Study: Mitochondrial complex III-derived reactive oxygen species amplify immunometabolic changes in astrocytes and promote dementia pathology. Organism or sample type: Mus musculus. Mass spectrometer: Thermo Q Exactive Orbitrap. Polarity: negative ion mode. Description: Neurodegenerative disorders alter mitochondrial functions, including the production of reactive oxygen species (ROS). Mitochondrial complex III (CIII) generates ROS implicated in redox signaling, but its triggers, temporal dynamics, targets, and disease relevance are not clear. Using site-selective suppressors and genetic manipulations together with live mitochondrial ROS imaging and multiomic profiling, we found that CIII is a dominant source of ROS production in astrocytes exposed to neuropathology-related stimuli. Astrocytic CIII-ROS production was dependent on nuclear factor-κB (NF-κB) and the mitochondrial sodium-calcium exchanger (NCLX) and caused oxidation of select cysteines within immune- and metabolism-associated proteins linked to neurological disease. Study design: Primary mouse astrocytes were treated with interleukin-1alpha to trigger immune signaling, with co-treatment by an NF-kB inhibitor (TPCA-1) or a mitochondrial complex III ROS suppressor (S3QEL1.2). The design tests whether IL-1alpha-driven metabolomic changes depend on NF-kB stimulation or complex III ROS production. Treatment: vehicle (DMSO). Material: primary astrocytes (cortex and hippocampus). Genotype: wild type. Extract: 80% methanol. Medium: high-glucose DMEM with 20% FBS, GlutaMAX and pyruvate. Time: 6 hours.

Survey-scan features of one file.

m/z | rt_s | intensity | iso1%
862.559 | 109 | 5.3e4 | 50
824.580 | 109 | 5.0e4 | -
746.512 | 109 | 4.9e4 | -
343.170 | 109 | 4.5e4 | -
415.306 | 109 | 4.2e4 | -
417.322 | 109 | 3.6e4 | -
830.591 | 109 | 3.2e4 | -
242.176 | 109 | 3.0e4 | -
820.566 | 110 | 9.7e4 | 62
836.543 | 110 | 7.2e4 | 47
812.544 | 110 | 6.6e4 | 54
722.512 | 110 | 6.3e4 | 57
776.544 | 110 | 5.2e4 | -
389.291 | 110 | 5.1e4 | -
225.025 | 110 | 4.4e4 | -
794.548 | 110 | 4.4e4 | -
852.610 | 110 | 3.7e4 | -
811.532 | 110 | 3.5e4 | -
489.342 | 110 | 3.4e4 | -
895.625 | 110 | 3.3e4 | -
273.127 | 111 | 2.8e5 | 26
325.184 | 111 | 2.1e5 | 20
883.533 | 111 | 1.3e5 | 57
311.295 | 111 | 7.4e4 | -
467.264 | 111 | 7.2e4 | -
857.517 | 111 | 7.0e4 | -
834.528 | 111 | 5.6e4 | 66
750.543 | 111 | 4.4e4 | -
333.279 | 111 | 4.2e4 | -
205.159 | 111 | 3.4e4 | -
778.559 | 111 | 3.4e4 | -
186.113 | 111 | 3.3e4 | -
311.168 | 112 | 2.8e5 | 17
885.548 | 112 | 1.6e5 | 57
473.217 | 112 | 1.4e5 | 29
764.548 | 112 | 7.4e4 | 43
445.199 | 112 | 4.5e4 | -
309.109 | 112 | 3.8e4 | -
389.159 | 112 | 3.2e4 | -
331.264 | 114 | 3.8e5 | 26
321.174 | 114 | 2.1e5 | 18
297.152 | 114 | 1.1e5 | -
759.565 | 114 | 1.1e5 | 43
393.228 | 114 | 7.5e4 | -
716.522 | 114 | 3.3e4 | -
297.279 | 114 | 3.1e4 | -
761.580 | 115 | 2.1e5 | 51
458.239 | 115 | 1.5e5 | 33
147.030 | 115 | 6.4e4 | -
309.279 | 115 | 5.3e4 | -
858.521 | 115 | 4.2e4 | -
733.549 | 115 | 4.1e4 | -
747.565 | 115 | 4.1e4 | -
471.259 | 115 | 3.5e4 | -
305.248 | 116 | 4.4e5 | 24
301.217 | 116 | 1.0e5 | -
259.111 | 116 | 8.6e4 | -
810.528 | 116 | 7.0e4 | -
239.140 | 116 | 6.0e4 | -
307.264 | 116 | 5.9e4 | -
295.093 | 116 | 4.5e4 | -
787.596 | 116 | 4.5e4 | -
295.264 | 116 | 3.9e4 | -
269.248 | 117 | 2.0e5 | 20
255.227 | 117 | 1.1e5 | -
277.217 | 117 | 1.0e5 | -
299.026 | 117 | 6.3e4 | -
411.238 | 117 | 5.1e4 | -
125.900 | 117 | 3.7e4 | -
239.066 | 117 | 3.1e4 | -
763.559 | 117 | 3.1e4 | -
211.134 | 118 | 1.4e5 | -
447.134 | 118 | 1.2e5 | -
307.145 | 120 | 2.5e5 | 22
267.233 | 120 | 1.6e5 | 20
294.065 | 120 | 5.6e4 | -
99.028 | 120 | 4.0e4 | -
789.610 | 120 | 3.7e4 | -
297.243 | 121 | 2.3e5 | 21
251.201 | 121 | 1.4e5 | 16
295.069 | 121 | 7.1e4 | -
279.159 | 121 | 5.9e4 | -
223.134 | 121 | 4.2e4 | -
351.220 | 121 | 3.4e4 | -
247.170 | 121 | 3.4e4 | -
241.217 | 122 | 2.9e5 | 16
249.186 | 122 | 1.4e5 | -
353.048 | 122 | 1.0e5 | 21
295.155 | 122 | 4.0e4 | -
267.062 | 122 | 3.0e4 | -
195.139 | 123 | 9.1e4 | -
277.180 | 123 | 8.7e4 | -
319.227 | 123 | 4.9e4 | -
349.186 | 123 | 3.6e4 | -
293.212 | 123 | 3.5e4 | -
399.220 | 123 | 3.2e4 | -
339.181 | 125 | 1.4e5 | 25
277.144 | 125 | 1.2e5 | -
225.186 | 125 | 1.2e5 | -
311.222 | 125 | 7.3e4 | -
239.201 | 125 | 3.2e4 | -
233.046 | 126 | 3.9e5 | -
269.212 | 126 | 2.5e5 | 18
213.186 | 126 | 2.1e5 | -
225.062 | 126 | 1.2e5 | -
215.038 | 126 | 8.0e4 | -
295.227 | 126 | 5.0e4 | -
173.025 | 126 | 3.9e4 | -
121.041 | 126 | 3.2e4 | -
299.259 | 127 | 1.3e5 | 23
114.936 | 127 | 1.2e5 | -
362.172 | 127 | 6.7e4 | -
492.345 | 127 | 5.2e4 | -
255.196 | 127 | 4.9e4 | -
528.272 | 127 | 4.7e4 | -
229.054 | 127 | 4.0e4 | -
566.382 | 127 | 3.7e4 | -
604.361 | 127 | 3.6e4 | -
628.361 | 127 | 3.4e4 | -
223.170 | 127 | 3.0e4 | -
296.044 | 127 | 3.0e4 | -
293.175 | 128 | 3.8e5 | 18
581.365 | 128 | 1.2e5 | -
309.170 | 128 | 8.1e4 | -
351.127 | 128 | 7.5e4 | -
313.238 | 128 | 6.7e4 | -
255.124 | 128 | 3.3e4 | -
381.080 | 128 | 3.0e4 | -
271.228 | 130 | 1.8e5 | 21
241.181 | 130 | 9.7e4 | -
584.356 | 130 | 7.5e4 | -
197.154 | 130 | 5.4e4 | -
578.345 | 130 | 5.0e4 | -
603.349 | 130 | 3.8e4 | -
217.180 | 130 | 3.2e4 | -
482.294 | 131 | 9.2e4 | 33
568.361 | 131 | 6.0e4 | -
283.191 | 131 | 5.9e4 | -
580.361 | 132 | 3.7e5 | -
269.139 | 132 | 7.0e4 | -
480.309 | 132 | 4.8e4 | -
249.149 | 132 | 3.8e4 | -
259.137 | 132 | 3.3e4 | -
417.212 | 132 | 3.0e4 | -
185.154 | 133 | 1.8e5 | 15
602.346 | 133 | 1.1e5 | -
215.165 | 133 | 7.4e4 | -
464.314 | 133 | 6.3e4 | -
538.351 | 133 | 4.8e4 | -
181.054 | 133 | 4.1e4 | -
566.346 | 133 | 3.6e4 | -
556.324 | 135 | 1.5e5 | 28
401.087 | 135 | 1.0e5 | 26
462.298 | 135 | 4.8e4 | -
227.165 | 136 | 5.1e4 | -
230.996 | 137 | 3.8e5 | 9
367.064 | 137 | 2.6e5 | 23
315.253 | 137 | 7.1e4 | -
239.092 | 137 | 3.2e4 | -
478.293 | 138 | 3.8e4 | -
385.075 | 138 | 3.3e4 | -
552.330 | 140 | 9.9e4 | 29
540.330 | 140 | 6.7e4 | -
436.283 | 140 | 6.2e4 | -
225.007 | 141 | 5.9e4 | -
243.196 | 141 | 5.1e4 | -
232.994 | 141 | 3.4e4 | -
213.149 | 142 | 1.9e5 | 15
253.144 | 142 | 6.5e4 | -
169.123 | 142 | 5.9e4 | -
285.207 | 142 | 5.1e4 | -
187.010 | 142 | 4.3e4 | -
526.314 | 144 | 5.1e4 | -
107.036 | 145 | 4.6e4 | -
163.062 | 145 | 3.8e4 | -
249.032 | 146 | 4.7e4 | -
483.169 | 147 | 7.1e4 | 30
199.007 | 147 | 6.8e4 | -
144.045 | 147 | 5.3e4 | -
452.278 | 147 | 3.4e4 | -
187.134 | 149 | 5.7e4 | -
254.030 | 149 | 3.1e4 | -
270.025 | 150 | 1.1e5 | -
270.116 | 150 | 3.3e4 | -
199.134 | 151 | 6.0e4 | -
248.080 | 153 | 4.1e4 | -
351.217 | 154 | 5.3e4 | -
297.134 | 155 | 2.4e5 | 14
357.155 | 155 | 1.9e5 | 19
201.113 | 155 | 4.6e4 | -
155.108 | 155 | 3.1e4 | -
329.190 | 157 | 8.6e4 | 18
177.092 | 157 | 3.2e4 | -
271.984 | 159 | 4.3e4 | -
183.004 | 159 | 3.2e4 | -
215.165 | 161 | 1.2e5 | 15
147.030 | 161 | 4.9e4 | -
173.118 | 162 | 5.7e4 | -
211.097 | 163 | 1.8e5 | 12
239.032 | 165 | 6.6e4 | -
351.033 | 169 | 1.3e5 | 23
226.018 | 169 | 8.7e4 | -
281.059 | 171 | 1.0e5 | 28
168.103 | 171 | 6.5e4 | -
235.120 | 173 | 1.5e5 | -
185.118 | 173 | 8.5e4 | -
129.092 | 174 | 3.7e5 | 7
201.149 | 174 | 5.9e4 | -
265.130 | 174 | 4.6e4 | -
203.002 | 174 | 4.2e4 | -
243.171 | 174 | 4.2e4 | -
301.107 | 174 | 4.1e4 | -
329.169 | 174 | 3.3e4 | -
247.120 | 174 | 3.3e4 | -
448.306 | 175 | 3.7e5 | 28
175.097 | 175 | 2.5e5 | -
171.102 | 175 | 1.9e5 | 10
159.102 | 175 | 1.7e5 | -
188.038 | 175 | 1.1e5 | -
245.139 | 175 | 5.9e4 | -
213.113 | 175 | 3.5e4 | -
229.144 | 175 | 3.5e4 | -
347.243 | 175 | 3.2e4 | -
132.057 | 177 | 1.1e5 | -
145.087 | 177 | 6.6e4 | -
163.062 | 177 | 6.0e4 | -
148.051 | 177 | 6.0e4 | -
121.052 | 177 | 6.0e4 | -
107.036 | 177 | 5.5e4 | -
187.134 | 177 | 3.8e4 | -
175.062 | 177 | 3.7e4 | -
228.160 | 178 | 3.5e4 | -
159.015 | 179 | 1.2e5 | -
239.000 | 179 | 3.4e4 | -
246.981 | 181 | 1.3e5 | -
184.938 | 181 | 7.0e4 | -
117.004 | 182 | 5.5e4 | -
186.933 | 182 | 3.0e4 | -
514.283 | 183 | 5.0e4 | -
328.984 | 183 | 4.0e4 | -
112.981 | 185 | 1.4e5 | -
112.980 | 185 | 5.8e4 | -
122.025 | 186 | 2.2e5 | -
156.912 | 186 | 5.9e4 | -
211.010 | 186 | 3.9e4 | -
147.030 | 187 | 4.9e4 | -
172.991 | 188 | 2.4e5 | 9
194.988 | 188 | 1.8e5 | -
101.981 | 188 | 6.3e4 | -
234.981 | 188 | 3.1e4 | -
170.944 | 190 | 6.2e4 | -
254.997 | 190 | 3.8e4 | -
197.963 | 191 | 3.0e5 | -
226.978 | 191 | 1.9e5 | -
182.045 | 191 | 1.8e5 | 11
112.981 | 191 | 1.8e5 | -
248.960 | 191 | 1.2e5 | -
152.978 | 191 | 7.6e4 | -
105.019 | 192 | 5.8e4 | -
147.030 | 192 | 4.9e4 | -
113.017 | 192 | 4.3e4 | -
103.976 | 192 | 4.0e4 | -
112.992 | 192 | 3.3e4 | -
112.976 | 192 | 3.3e4 | -
165.979 | 196 | 7.9e4 | -
183.102 | 200 | 1.2e5 | -
116.907 | 202 | 8.1e4 | -
147.030 | 204 | 4.8e4 | -
120.901 | 204 | 3.1e4 | -
118.904 | 205 | 8.1e4 | -
160.897 | 205 | 3.7e4 | -
121.041 | 206 | 5.5e4 | -
162.894 | 206 | 4.0e4 | -
105.019 | 213 | 4.9e4 | -
277.059 | 213 | 4.7e4 | -
301.104 | 214 | 8.9e4 | 15
304.078 | 214 | 3.4e4 | -
241.083 | 216 | 1.5e5 | 12
118.969 | 216 | 5.0e4 | -
182.988 | 217 | 7.7e4 | -
149.060 | 220 | 8.3e4 | -
105.019 | 220 | 4.6e4 | -
181.009 | 221 | 2.6e5 | -
165.078 | 221 | 3.1e4 | -
98.949 | 222 | 2.1e5 | -
100.946 | 222 | 8.0e4 | -
147.030 | 222 | 4.3e4 | -
220.944 | 224 | 4.4e4 | -
188.986 | 228 | 1.2e5 | -
281.010 | 228 | 5.1e4 | -
105.019 | 229 | 5.3e4 | -
204.970 | 230 | 1.5e5 | -
286.973 | 232 | 5.2e4 | -
270.942 | 233 | 3.9e4 | -
119.947 | 234 | 1.2e5 | -
147.030 | 237 | 4.2e4 | -
159.066 | 240 | 1.5e5 | -
236.092 | 241 | 5.0e4 | -
121.944 | 241 | 4.2e4 | -
202.108 | 242 | 9.8e4 | -
147.030 | 245 | 5.2e4 | -
206.082 | 246 | 2.7e5 | 11
198.088 | 246 | 3.2e4 | -
131.071 | 249 | 9.3e4 | -
310.078 | 249 | 3.7e4 | -
138.056 | 250 | 5.6e4 | -
262.955 | 250 | 3.0e4 | -
150.056 | 251 | 3.1e5 | 8
204.043 | 251 | 1.0e5 | -
250.069 | 251 | 1.0e5 | -
345.126 | 251 | 4.4e4 | -
206.040 | 251 | 3.3e4 | -
168.059 | 253 | 4.6e4 | -
165.055 | 254 | 1.1e5 | -
166.051 | 254 | 9.8e4 | -
168.060 | 254 | 3.3e4 | -
159.030 | 255 | 9.0e4 | -
169.087 | 262 | 9.7e4 | -
371.059 | 264 | 3.0e5 | 22
438.026 | 264 | 1.0e5 | 20
411.007 | 266 | 7.0e4 | -
729.086 | 267 | 9.9e4 | 40
173.118 | 267 | 4.9e4 | -
88.264 | 267 | 4.4e4 | -
116.043 | 267 | 3.1e4 | -
375.030 | 268 | 3.8e5 | 22
435.051 | 268 | 2.4e5 | 25
457.033 | 268 | 2.4e5 | 25
495.060 | 268 | 1.1e5 | 39
391.004 | 268 | 6.6e4 | -
168.999 | 268 | 5.9e4 | -
765.158 | 268 | 4.6e4 | 46
372.156 | 268 | 4.3e4 | -
539.036 | 268 | 3.8e4 | -
281.107 | 268 | 3.2e4 | -
497.026 | 268 | 3.2e4 | 43
517.042 | 269 | 1.1e5 | 43
353.026 | 269 | 7.3e4 | -
473.007 | 269 | 4.3e4 | -
122.025 | 271 | 2.0e5 | -
105.019 | 271 | 5.4e4 | -
290.063 | 272 | 5.5e4 | -
599.045 | 272 | 4.9e4 | -
287.088 | 275 | 9.2e4 | 15
227.067 | 276 | 1.9e5 | 12
263.044 | 276 | 5.8e4 | -
183.066 | 279 | 4.3e4 | -
147.030 | 281 | 3.9e4 | -
105.019 | 287 | 5.5e4 | -
192.066 | 288 | 4.4e5 | 10
158.082 | 291 | 1.8e5 | 10
147.030 | 292 | 4.3e4 | -
464.301 | 292 | 3.4e4 | 40
220.065 | 293 | 3.2e4 | -
156.912 | 295 | 7.6e4 | -
128.018 | 296 | 4.8e4 | -
241.018 | 297 | 8.2e4 | -
323.021 | 297 | 6.6e4 | -
116.972 | 300 | 1.4e5 | -
201.124 | 300 | 5.3e4 | -
141.022 | 300 | 3.0e4 | -
188.093 | 308 | 7.5e4 | -
149.027 | 309 | 3.3e4 | -
105.019 | 313 | 6.4e4 | -
122.033 | 313 | 4.1e4 | -
272.057 | 313 | 3.2e4 | -
249.062 | 315 | 1.1e5 | -
263.028 | 316 | 7.1e4 | -
200.033 | 316 | 4.6e4 | -
259.015 | 316 | 3.4e4 | -
320.062 | 316 | 3.2e4 | -
260.054 | 317 | 1.3e5 | 12
134.061 | 319 | 4.7e4 | -
188.035 | 324 | 7.4e4 | -
405.023 | 324 | 5.3e4 | -
143.991 | 325 | 1.9e5 | -
174.023 | 326 | 7.4e4 | -
197.042 | 326 | 4.9e4 | -
198.088 | 328 | 4.5e5 | 8
470.995 | 328 | 3.9e4 | -
280.091 | 328 | 3.2e4 | -
341.018 | 333 | 3.6e4 | -
107.036 | 334 | 7.5e4 | -
234.080 | 336 | 2.7e5 | 10
286.003 | 336 | 4.4e4 | -
172.061 | 340 | 1.3e5 | 10
194.046 | 340 | 3.7e4 | -
186.113 | 341 | 8.2e4 | -
128.072 | 341 | 5.5e4 | -
122.025 | 342 | 2.0e5 | -
231.135 | 342 | 4.8e4 | -
199.097 | 342 | 3.4e4 | -
202.072 | 342 | 3.1e4 | -
263.012 | 343 | 5.1e4 | -
136.051 | 343 | 4.9e4 | -
256.026 | 343 | 3.5e4 | -
117.056 | 345 | 3.0e5 | 6
328.151 | 345 | 4.3e4 | -
258.984 | 345 | 3.6e4 | -
113.049 | 345 | 3.0e4 | -
